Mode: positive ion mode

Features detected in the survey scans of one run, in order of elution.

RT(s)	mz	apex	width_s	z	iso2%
1041	738.641	4.1e1	3	-	-
1041	711.614	3.5e1	7	-	-
1041	702.625	6.1e1	8	-	-
1041	430.891	5.8e1	12	-	-
1041	730.626	5.0e1	3	-	-
1041	689.602	4.9e1	6	-	-
1041	683.590	3.9e1	4	-	-
1041	740.639	3.6e1	6	-	-
1041	542.524	3.6e1	8	-	-
1041	537.481	3.5e1	7	-	-
1041	756.661	3.3e1	5	-	-
1041	523.469	3.3e1	19	-	-
1041	547.459	3.3e1	8	-	-
1041	725.643	2.4e1	6	-	-
1041	754.667	1.7e1	3	-	-
1041	490.406	1.5e1	6	-	-
1041	741.811	1.4e1	5	-	-
1042	563.493	5.5e1	7	-	-
1042	720.693	4.7e1	3	-	-
1042	744.668	4.5e1	5	-	-
1042	362.908	4.3e1	12	-	-
1042	597.573	4.1e1	4	-	-
1042	701.618	3.9e1	5	-	-
1042	587.473	3.6e1	4	-	-
1042	484.458	3.1e1	6	-	-
1042	508.903	1.8e1	4	-	-
1042	510.467	4.8e1	11	-	-
1042	573.478	4.1e1	7	-	-
1042	584.468	2.3e1	4	-	-
1043	631.542	6.3e1	13	-	-
1043	574.488	5.9e1	7	-	-
1043	603.517	5.6e1	16	-	-
1043	524.486	5.3e1	4	-	-
1043	659.578	5.0e1	7	-	-
1043	732.647	4.8e1	5	-	-
1043	455.290	3.9e1	4	-	-
1043	573.461	3.7e1	6	-	-
1043	626.617	3.4e1	3	-	-
1043	304.966	3.3e1	5	-	-
1043	537.878	2.3e1	6	-	-
1043	103.963	1.8e1	7	-	-
1043	673.585	5.8e1	11	-	-
1043	584.561	4.2e1	2	-	-
1043	771.647	1.9e1	4	-	-
1043	504.420	1.8e1	6	-	-
1044	960.480	3.4e1	3	-	-
1044	500.486	2.2e1	6	-	-
1044	770.622	1.9e1	5	-	-
1044	493.427	1.6e1	5	-	-
1044	645.554	5.7e1	3	-	-
1044	536.474	5.2e1	4	-	-
1044	510.459	4.9e1	6	-	-
1044	641.527	4.1e1	3	-	-
1044	508.452	3.7e1	12	-	-
1044	726.633	2.9e1	5	-	-
1044	768.662	2.2e1	3	-	-
1045	591.518	6.5e1	13	-	-
1045	526.490	5.1e1	4	-	-
1045	561.466	4.4e1	4	-	-
1045	730.656	3.8e1	7	-	-
1045	698.603	3.7e1	6	-	-
1045	124.091	1.5e1	4	-	-
1045	704.642	6.2e1	6	-	-
1045	551.490	4.3e1	5	-	-
1045	103.960	1.9e1	6	-	-
1046	651.610	5.9e1	4	-	-
1046	717.646	2.6e1	3	-	-
1046	755.366	6.4e1	4	-	-
1046	1640.892	6.1e1	3	-	-
1046	759.328	5.5e1	3	-	-
1046	273.157	5.2e1	14	-	-
1046	886.546	4.6e1	5	-	-
1046	611.571	4.4e1	5	-	-
1046	487.338	2.5e1	4	-	-
1046	827.348	1.9e1	6	-	-
1047	625.274	5.6e1	3	-	-
1047	570.547	4.5e1	7	-	-
1047	597.567	3.6e1	3	-	-
1047	1069.371	2.6e1	4	-	-
1047	906.462	2.1e1	3	-	-
1047	617.527	5.7e1	5	-	-
1047	524.478	5.2e1	8	-	-
1047	1002.392	4.7e1	2	-	-
1047	689.616	4.6e1	4	-	-
1047	553.520	4.4e1	5	-	-
1047	182.189	2.6e1	7	-	-
1048	144.983	5.2e1	3	-	-
1048	772.665	3.2e1	6	-	-
1048	729.629	1.8e1	4	-	-
1048	961.505	5.6e1	11	-	-
1048	526.499	5.6e1	9	-	-
1048	510.470	4.5e1	9	-	-
1048	612.605	3.0e1	4	-	-
1048	727.625	2.2e1	7	-	-
1048	757.661	1.9e1	4	-	-
1048	585.568	1.7e1	4	-	-
1049	639.504	3.5e1	4	-	-
1049	525.492	3.0e1	3	-	-
1049	535.463	3.0e1	5	-	-
1049	893.424	2.5e1	8	-	-
1049	571.559	1.6e1	5	-	-
1049	442.283	1.6e1	10	-	-
1049	679.613	5.7e1	8	-	-
1049	628.540	5.6e1	6	-	-
1049	697.595	4.2e1	4	-	-
1049	760.666	3.9e1	5	-	-
1049	555.525	3.7e1	14	-	-
1049	487.346	2.1e1	6	-	-
1049	515.347	1.6e1	4	-	-
1050	617.534	5.8e1	5	-	-
1050	567.524	5.4e1	5	-	-
1050	685.584	4.5e1	4	-	-
1050	546.467	4.3e1	4	-	-
1050	669.564	4.0e1	5	-	-
1050	501.364	2.6e1	3	-	-
1050	500.485	2.0e1	7	-	-
1050	651.600	5.7e1	14	-	-
1050	524.488	5.7e1	7	-	-
1050	720.652	5.5e1	9	-	-
1050	673.584	5.1e1	5	-	-
1050	711.618	3.6e1	3	-	-
1050	443.306	2.8e1	6	-	-
1051	581.537	6.3e1	21	-	-
1051	615.508	5.1e1	18	-	-
1051	726.614	4.4e1	5	-	-
1051	583.554	4.4e1	7	-	-
1051	627.530	4.2e1	4	-	-
1051	537.483	3.8e1	6	-	-
1051	738.638	3.4e1	5	-	-
1051	523.459	3.3e1	4	-	-
1051	625.614	3.1e1	4	-	-
1051	511.468	2.3e1	9	-	-
1051	543.425	2.3e1	5	-	-
1051	588.508	6.5e1	9	-	-
1051	158.968	5.7e1	5	-	-
1051	577.502	5.6e1	21	-	-
1051	574.492	5.2e1	21	-	-
1051	643.550	4.6e1	8	-	-
1051	730.655	4.4e1	4	-	-
1051	573.471	3.2e1	8	-	-
1051	496.445	3.1e1	5	-	-
1051	764.707	2.3e1	4	-	-
1052	522.469	4.9e1	27	-	-
1052	534.471	4.4e1	5	-	-
1052	520.454	3.5e1	6	-	-
1052	559.454	3.5e1	7	-	-
1052	539.492	3.4e1	4	-	-
1052	631.535	6.1e1	5	-	-
1052	622.387	5.7e1	6	-	-
1052	656.560	5.6e1	3	-	-
1052	671.571	5.6e1	6	-	-
1052	563.490	4.4e1	3	-	-
1052	556.523	4.2e1	4	-	-
1052	512.479	4.1e1	6	-	-
1052	532.449	4.0e1	13	-	-
1052	612.491	2.8e1	3	-	-
1052	359.233	1.3e1	5	-	-
1053	534.465	5.8e1	6	-	-
1053	686.603	4.9e1	3	-	-
1053	553.501	4.7e1	5	-	-
1053	469.899	4.0e1	7	-	-
1053	585.479	2.9e1	3	-	-
1053	756.641	2.8e1	4	-	-
1053	527.496	2.4e1	5	-	-
1053	853.395	2.1e1	4	-	-
1053	749.715	2.1e1	6	-	-
1053	682.587	6.2e1	13	-	-
1053	659.564	5.7e1	5	-	-
1053	603.515	5.7e1	21	-	-
1053	629.526	5.4e1	9	-	-
1053	628.529	5.2e1	10	-	-
1053	645.561	5.1e1	5	-	-
1053	677.630	4.8e1	6	-	-
1053	182.189	3.6e1	4	-	-
1053	549.476	3.5e1	6	-	-
1053	758.668	3.5e1	5	-	-
1053	496.457	3.3e1	13	-	-
1053	304.968	2.7e1	3	-	-
1053	498.473	2.4e1	7	-	-
1054	574.484	4.9e1	9	-	-
1054	546.468	3.4e1	7	-	-
1054	215.120	3.1e1	12	-	-
1054	533.453	2.8e1	5	-	-
1054	498.462	2.7e1	7	-	-
1054	528.511	2.6e1	10	-	-
1054	621.564	6.5e1	17	-	-
1054	616.525	6.5e1	10	-	-
1054	679.644	4.1e1	4	-	-
1054	229.134	3.7e1	21	-	-
1054	530.440	1.7e1	4	-	-
1055	129.990	4.8e1	17	-	-
1055	524.477	4.4e1	7	-	-
1055	512.493	3.5e1	11	-	-
1055	480.421	2.4e1	4	-	-
1055	727.615	1.9e1	6	-	-
1055	614.506	4.6e1	4	-	-
1055	561.474	3.3e1	4	-	-
1055	492.418	2.2e1	8	-	-
1055	495.432	1.7e1	7	-	-
1055	508.910	1.6e1	5	-	-
